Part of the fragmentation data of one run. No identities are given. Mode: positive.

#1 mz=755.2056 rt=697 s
706.152|100; 706.484|89; 706.816|78
511.332|37; 482.322|35; 409.266|33
467.309|30; 707.154|30; 737.503|30
505.339|28

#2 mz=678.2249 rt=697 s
674.696|100; 675.199|67; 674.948|53
641.933|37; 663.684|32; 676.469|30
675.480|26; 409.273|25; 475.310|23
635.423|23

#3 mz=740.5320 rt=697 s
720.822|100; 721.160|94; 721.498|56
737.496|41; 721.832|36; 739.004|33
389.251|30; 117.097|29; 438.288|28
402.259|28

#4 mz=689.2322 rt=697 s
687.139|100; 686.801|69; 687.475|60
685.964|15; 686.448|15; 685.704|14
117.094|13; 108.090|13; 447.292|12
475.306|11

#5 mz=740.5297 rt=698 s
720.825|100; 721.163|73; 737.500|67
721.491|65; 132.105|51; 380.246|51
525.350|41; 496.334|40; 489.324|38
447.287|36

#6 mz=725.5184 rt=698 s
706.485|100; 706.151|95; 706.819|61
707.155|32; 721.829|24; 722.484|18
722.163|15; 707.489|10; 722.229|9
721.981|9

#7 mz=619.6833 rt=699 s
617.431|100; 216.926|58; 467.315|47
226.956|41

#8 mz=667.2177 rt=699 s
663.941|100; 664.195|95; 663.700|72
664.438|57; 431.277|31; 226.956|28
664.943|22; 663.425|21; 438.285|21
665.439|21

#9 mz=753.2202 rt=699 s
706.482|100; 706.154|100; 706.816|48
424.273|38; 511.336|37; 751.007|37
737.497|34; 467.311|32; 366.232|29
750.516|29

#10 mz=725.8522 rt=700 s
706.489|100; 706.152|98; 706.821|59
707.154|30; 722.487|15; 722.734|9
722.220|7; 707.488|7; 722.167|6
689.217|6

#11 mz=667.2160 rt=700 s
663.951|100; 663.697|76; 664.442|52
664.188|50; 665.438|42; 158.966|36
90.979|33; 226.955|33; 482.305|29
438.290|26

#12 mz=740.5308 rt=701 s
737.494|100; 736.991|81; 737.239|60
431.287|55; 438.290|54; 736.748|50
518.341|50; 460.300|42; 402.262|41
447.292|40

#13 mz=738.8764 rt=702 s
736.987|100; 736.736|85; 736.486|66
737.241|51; 735.500|41; 679.461|27
460.300|25; 496.329|24; 735.831|23
467.314|22

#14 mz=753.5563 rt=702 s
706.150|100; 706.820|72; 750.510|67
706.487|63; 725.828|60; 525.351|60
482.321|59; 467.307|58; 707.143|58
736.979|54

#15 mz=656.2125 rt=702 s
652.688|100; 652.940|40; 653.190|38
653.439|34; 654.460|28; 226.949|16
653.120|13; 642.194|13; 653.908|13
410.256|12

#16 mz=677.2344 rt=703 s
674.699|100; 675.471|90; 467.313|80
674.451|79; 656.934|71; 656.445|62
533.368|61; 519.334|60; 577.383|55
641.668|55

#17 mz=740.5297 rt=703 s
737.492|100; 736.989|93; 737.238|75
736.732|74; 489.319|69; 467.305|63
402.258|62; 496.328|62; 431.280|61
380.247|55

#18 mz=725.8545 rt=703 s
706.149|100; 706.486|90; 706.816|63
438.287|31; 409.269|29; 707.151|29
447.296|28; 679.455|24; 496.328|23
389.253|22

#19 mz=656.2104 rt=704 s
652.678|100; 652.938|91; 653.175|85
133.089|56; 653.471|45; 226.955|45
653.434|45; 176.070|43; 554.364|41
641.422|38

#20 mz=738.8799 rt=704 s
736.737|100; 736.989|82; 736.489|78
737.242|67; 735.497|26; 380.246|23
525.353|23; 409.265|21; 554.370|20
679.458|20

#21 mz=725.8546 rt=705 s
706.153|100; 706.485|98; 496.331|82
467.310|69; 706.822|64; 409.265|58
447.294|55; 438.290|55; 679.457|47
525.351|45

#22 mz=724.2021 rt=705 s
721.159|100; 721.494|71; 438.289|65
720.823|61; 496.328|60; 467.311|58
525.356|53; 409.270|53; 706.156|53
505.337|51

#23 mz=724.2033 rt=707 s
496.332|100; 409.268|98; 438.288|87
467.308|85; 721.497|78; 447.294|73
380.247|66; 679.466|62; 496.830|53
467.816|52

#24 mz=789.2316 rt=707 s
725.833|100; 740.843|79; 725.498|77
740.171|74; 740.508|74; 726.163|51
446.289|49; 409.273|35; 525.857|34
741.183|34

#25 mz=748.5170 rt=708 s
725.500|100; 725.834|100; 726.169|74
726.505|38; 726.839|15; 727.176|4
745.833|3; 746.506|3; 745.180|3
744.849|3

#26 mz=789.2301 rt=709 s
740.177|100; 725.832|86; 725.490|77
740.512|77; 726.175|61; 740.848|47
787.513|23; 741.178|23; 402.261|23
740.122|22

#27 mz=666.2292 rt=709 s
663.439|100; 664.451|35; 663.211|27
226.959|23; 663.949|21; 403.260|20
431.274|20; 382.230|20; 663.701|20
662.783|18

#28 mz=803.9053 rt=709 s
725.837|100; 725.490|83; 726.176|57
740.842|40; 439.282|39; 726.838|39
740.176|37; 726.498|33; 800.563|28
563.384|27

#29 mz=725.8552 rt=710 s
496.334|100; 467.312|98; 438.291|98
409.270|95; 505.337|73; 389.252|71
380.248|70; 447.296|67; 679.462|65
554.375|52

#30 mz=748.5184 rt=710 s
725.836|100; 725.504|78; 726.170|76
726.506|34; 726.838|15; 727.172|5
745.182|3; 744.847|3; 726.071|2
745.840|2

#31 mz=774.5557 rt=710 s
726.177|100; 725.838|99; 725.500|81
726.503|42; 726.840|31; 525.350|24
755.187|23; 772.289|19; 754.846|19
772.022|16

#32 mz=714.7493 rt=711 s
409.271|100; 467.314|94; 438.291|90
496.335|80; 525.352|54; 447.297|42
117.096|41; 380.248|41; 389.252|41
233.179|36

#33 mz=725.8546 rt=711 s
467.314|100; 438.294|70; 496.336|67
447.297|62; 409.269|58; 380.252|52
621.422|50; 389.254|49; 525.355|49
505.340|48

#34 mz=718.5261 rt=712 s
714.986|100; 715.236|77; 409.270|66
467.314|62; 438.293|56; 380.251|51
525.356|46; 496.335|41; 438.795|41
715.487|38

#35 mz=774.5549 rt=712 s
725.837|100; 725.506|87; 726.174|80
726.509|44; 467.316|23; 438.292|18
773.022|16; 453.297|15; 419.263|15
772.529|15

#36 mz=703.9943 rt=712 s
702.488|100; 226.957|90; 688.230|86
700.729|78; 439.282|75; 700.964|69
667.210|69; 701.818|68; 438.301|67
689.721|65

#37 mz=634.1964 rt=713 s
226.957|100; 158.969|77; 631.449|72
630.678|65; 453.798|45; 631.179|44
632.455|44; 424.777|43

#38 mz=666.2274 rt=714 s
663.432|100; 664.427|71; 226.956|56
158.970|47; 663.961|42; 389.249|35
496.340|35; 645.701|32

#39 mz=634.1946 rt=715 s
158.968|100; 226.954|68; 631.469|67
176.066|62; 632.470|55

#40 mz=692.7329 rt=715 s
689.213|100; 689.461|83; 689.712|44
678.455|37; 690.218|27; 226.954|26
688.955|24; 689.961|23; 431.279|22
678.207|18

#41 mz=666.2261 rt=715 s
663.430|100; 664.433|89; 645.684|75
226.953|44; 554.361|42; 467.312|40
157.127|39; 496.329|36; 158.969|35
438.294|31

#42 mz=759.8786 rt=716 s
740.507|100; 740.183|69; 740.841|52
741.172|27; 489.323|26; 621.414|23
409.273|21; 741.511|20; 714.493|19
714.984|16

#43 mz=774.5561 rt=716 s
725.836|100; 725.501|98; 726.168|58
726.511|38; 569.382|33; 773.010|29
482.316|28; 424.276|28; 547.363|25
438.291|24

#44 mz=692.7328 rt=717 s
689.208|100; 689.465|63; 678.202|46
689.720|29; 620.405|23; 678.460|22
688.968|22

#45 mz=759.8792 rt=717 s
740.505|100; 740.184|72; 740.847|49
132.104|43; 431.284|33; 409.262|31
489.326|30; 741.518|29; 226.954|29
741.188|27

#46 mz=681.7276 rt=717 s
678.453|100; 678.203|88; 679.458|53
678.713|45; 678.957|31; 667.204|26
666.211|14; 216.924|14; 678.396|13
677.963|13

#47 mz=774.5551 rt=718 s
725.836|100; 726.170|74; 725.501|71
438.292|45; 540.359|40; 726.503|39
467.311|35; 447.292|33; 773.022|32
496.337|31

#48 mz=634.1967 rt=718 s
631.443|100; 226.953|77; 158.967|65
632.479|61

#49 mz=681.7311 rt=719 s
678.459|100; 679.456|61; 678.203|57
678.703|48; 667.199|36; 677.957|29
667.442|28; 666.955|23; 678.955|20
679.211|19

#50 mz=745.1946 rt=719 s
725.831|100; 725.499|87; 726.167|69
726.500|32; 726.837|12; 741.505|9
742.511|5; 725.739|5; 725.986|5
467.313|4

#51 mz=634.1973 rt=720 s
226.955|100; 631.427|58; 158.971|45
632.460|37; 176.071|35

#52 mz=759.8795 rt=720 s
740.175|100; 438.284|96; 757.509|84
740.235|78; 489.322|76; 467.312|75
380.248|68; 431.282|66; 496.835|66
621.422|66

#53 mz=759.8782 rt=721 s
409.268|100; 460.303|84; 467.313|80
431.280|78; 740.497|72; 525.356|69
489.318|68; 373.250|60; 737.498|59
496.324|57

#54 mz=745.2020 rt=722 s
725.834|100; 725.499|86; 726.168|56
726.501|22; 726.836|12; 496.330|11
743.011|10; 743.264|10; 741.513|9
467.308|9

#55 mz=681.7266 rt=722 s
679.454|100; 678.208|57; 678.462|52
678.950|41; 678.703|26; 677.969|25
562.874|24; 657.952|23; 670.716|23
526.343|21

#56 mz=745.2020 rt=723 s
725.830|100; 725.497|77; 726.165|77
726.499|32; 447.294|18; 743.502|17
409.264|15; 467.309|15; 496.329|14
742.501|13

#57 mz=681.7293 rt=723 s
679.461|100; 678.451|71; 678.204|50
666.214|43; 504.331|37; 677.958|28
642.427|25; 679.945|22; 666.955|21
635.429|20

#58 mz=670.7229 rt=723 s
667.197|100; 667.700|75; 667.449|75
666.962|28; 656.699|27; 667.951|22
656.195|21; 656.443|21; 668.118|20
668.198|18

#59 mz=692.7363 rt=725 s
467.306|100; 226.955|77; 681.458|76
690.802|68; 689.454|57; 396.928|57
670.704|56; 482.331|55; 679.463|55
380.241|54

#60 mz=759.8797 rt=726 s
740.246|100; 740.494|92; 739.990|89
438.288|89; 489.326|86; 518.346|65
409.267|62; 525.350|60; 740.736|59
745.187|59

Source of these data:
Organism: Mus musculus
Mass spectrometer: impact
Study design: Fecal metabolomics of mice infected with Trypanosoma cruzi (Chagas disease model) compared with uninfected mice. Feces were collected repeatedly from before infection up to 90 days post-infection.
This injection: extract: 50% methanol; time: day 35 post-infection; treatment: Trypanosoma cruzi infection (CL+Luc); latitude and longitude as deposited: 32.84 N, 117.26 W; material: feces; method: LC-MS C18 positive ESI, maXis Impact; infection phase: post; health: Chagas disease (infected)
MassIVE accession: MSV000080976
